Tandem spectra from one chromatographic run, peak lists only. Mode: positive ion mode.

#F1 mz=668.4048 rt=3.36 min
224.1656 10
273.0935 43
304.1845 11
351.1311 9
378.2319 12
382.1890 25
400.1957 14
401.1973 14
509.2912 10
668.4075 100

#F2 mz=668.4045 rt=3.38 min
224.1631 14
246.1461 7
255.0864 10
273.0951 26
274.0986 5
378.2218 5
382.1842 9
383.1870 5
400.1922 13
668.4099 100

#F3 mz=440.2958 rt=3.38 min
158.0019 6
211.0939 38
241.0792 4
252.1941 100
253.1998 12
283.0944 8
422.2843 6
437.2440 5
438.2462 7
440.2948 5

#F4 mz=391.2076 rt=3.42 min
105.0730 33
129.0662 34
145.0692 35
177.0836 40
181.0977 33
213.0770 34
234.1861 51
373.1971 43
389.1959 92
391.2082 100

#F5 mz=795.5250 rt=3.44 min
211.0949 24
252.1929 80
253.1987 14
254.1985 7
378.2257 100
379.2277 30
380.2415 20
440.3004 62
441.3025 30
442.3047 7

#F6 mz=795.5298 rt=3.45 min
211.0944 24
212.1036 6
252.1933 97
253.1946 15
378.2239 100
379.2284 24
380.2369 17
440.2979 71
441.3025 23
442.2983 6

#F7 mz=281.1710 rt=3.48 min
110.0663 5
123.1595 5
137.0583 5
145.0307 5
167.0432 5
203.1024 11
235.1773 6
236.1276 6
256.1111 6
281.1721 100

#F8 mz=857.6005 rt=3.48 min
211.0933 24
212.0963 9
252.1941 97
253.1968 13
257.0707 4
376.2487 4
439.9836 4
440.2992 100
441.2972 28
442.3077 7

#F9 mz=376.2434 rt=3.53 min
128.1096 24
157.1028 18
159.0875 23
190.0918 15
213.2032 21
355.2666 40
356.2697 29
357.2648 18
374.2043 15
376.2473 100

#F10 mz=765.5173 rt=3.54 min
231.1631 6
376.2466 18
378.2225 7
392.2409 27
393.2397 9
394.2562 100
395.1537 7
395.2621 29
396.2433 6
412.2622 8

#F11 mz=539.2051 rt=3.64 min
123.1245 8
145.0646 8
287.1988 8
317.1953 8
329.1458 9
357.7151 8
410.2121 8
439.0917 9
519.0197 9
539.2090 100

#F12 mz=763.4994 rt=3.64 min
169.9917 5
234.1806 8
319.7706 5
362.2316 10
392.2404 100
393.2490 21
394.2579 60
395.2570 20
396.2608 5
667.6263 4

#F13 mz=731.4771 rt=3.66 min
234.1820 8
362.2321 46
363.2338 18
364.2438 8
376.2459 29
377.2505 6
389.1912 6
392.2411 100
393.2446 29
394.2567 33

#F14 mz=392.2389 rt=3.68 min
183.0626 10
191.0673 8
231.0997 6
232.1054 7
234.1839 15
259.1310 5
318.1698 7
331.1896 5
390.2546 8
392.2408 100

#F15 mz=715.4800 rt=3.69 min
234.1847 7
235.1882 4
362.2311 62
363.2338 12
364.2431 6
373.1989 4
376.2474 100
377.2506 21
378.2529 5
392.2402 3

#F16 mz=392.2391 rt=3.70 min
167.0384 8
183.0633 11
190.0889 8
231.1000 9
232.1003 9
234.1851 11
286.1526 8
313.1739 8
376.2381 9
392.2414 100

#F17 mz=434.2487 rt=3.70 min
145.8303 7
163.0774 6
171.0781 6
184.8998 6
225.0687 11
258.0966 7
292.1893 28
293.1762 7
374.2395 8
434.2512 100

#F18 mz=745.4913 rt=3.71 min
207.0282 4
213.0448 4
223.0583 5
234.1801 5
362.2357 5
376.2475 48
377.2485 9
392.2416 100
393.2442 29
394.2588 12

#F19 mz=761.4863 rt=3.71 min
234.1847 7
362.2316 16
364.2268 8
376.2398 11
389.1930 10
392.2413 100
393.2450 41
394.2557 44
395.2618 14
425.2173 8

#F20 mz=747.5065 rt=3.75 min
234.1821 7
362.2272 13
375.2101 5
376.2465 100
377.2479 26
392.2415 47
393.2471 20
394.2543 20
396.2659 8
409.2625 5

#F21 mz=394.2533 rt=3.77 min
177.2212 4
205.0782 4
234.1843 6
245.0025 3
336.1817 3
348.2160 3
376.2495 5
377.2440 4
392.2395 37
394.2549 100

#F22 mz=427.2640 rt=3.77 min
109.0995 6
148.0399 6
157.0163 6
212.2147 8
363.1516 12
377.1551 7
385.2185 6
412.2699 8
425.2340 9
427.2663 100

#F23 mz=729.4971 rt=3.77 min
234.1853 5
362.2279 10
363.2372 4
376.2467 100
377.2499 24
378.2516 3
389.1942 6
392.2396 13
393.2467 3
394.2584 5

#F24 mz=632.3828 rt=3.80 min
224.1647 28
237.0739 30
239.0873 17
246.1501 14
342.1926 45
343.1917 31
364.1736 49
366.1866 16
493.2880 17
632.3867 100

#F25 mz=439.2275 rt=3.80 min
123.1175 8
225.0725 12
259.0785 8
341.2683 8
409.2398 8
436.2688 22
436.3418 9
437.2181 9
437.2636 18
439.2271 100

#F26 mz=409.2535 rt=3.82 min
151.0780 8
152.9899 6
212.2013 17
213.0685 7
235.0891 5
274.1412 6
326.9680 6
329.1382 6
346.3584 5
409.2557 100

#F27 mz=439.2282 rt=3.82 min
121.1074 4
165.0173 7
235.1898 6
241.0673 7
328.1640 5
383.1711 5
421.2213 5
436.2642 15
437.2665 10
439.2315 100

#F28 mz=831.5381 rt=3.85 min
409.2541 18
410.2578 4
427.2664 100
428.2693 38
429.2757 10

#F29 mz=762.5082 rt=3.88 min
234.1861 9
362.2278 38
365.1912 21
376.2477 100
377.2468 46
378.2554 11
392.2400 13
394.2521 17
421.2287 10
427.2752 13

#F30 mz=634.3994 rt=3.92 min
224.1631 14
239.0895 56
240.0914 14
364.1704 10
366.1883 18
463.2507 12
493.2866 24
597.3010 14
632.3873 18
634.4026 100

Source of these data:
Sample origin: Cyanobacteria
MS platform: maXis
Preparation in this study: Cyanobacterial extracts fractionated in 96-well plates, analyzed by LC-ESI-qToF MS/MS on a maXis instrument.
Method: LC-ESI-qToF MS/MS, maXis
Project: Cyanobacteria
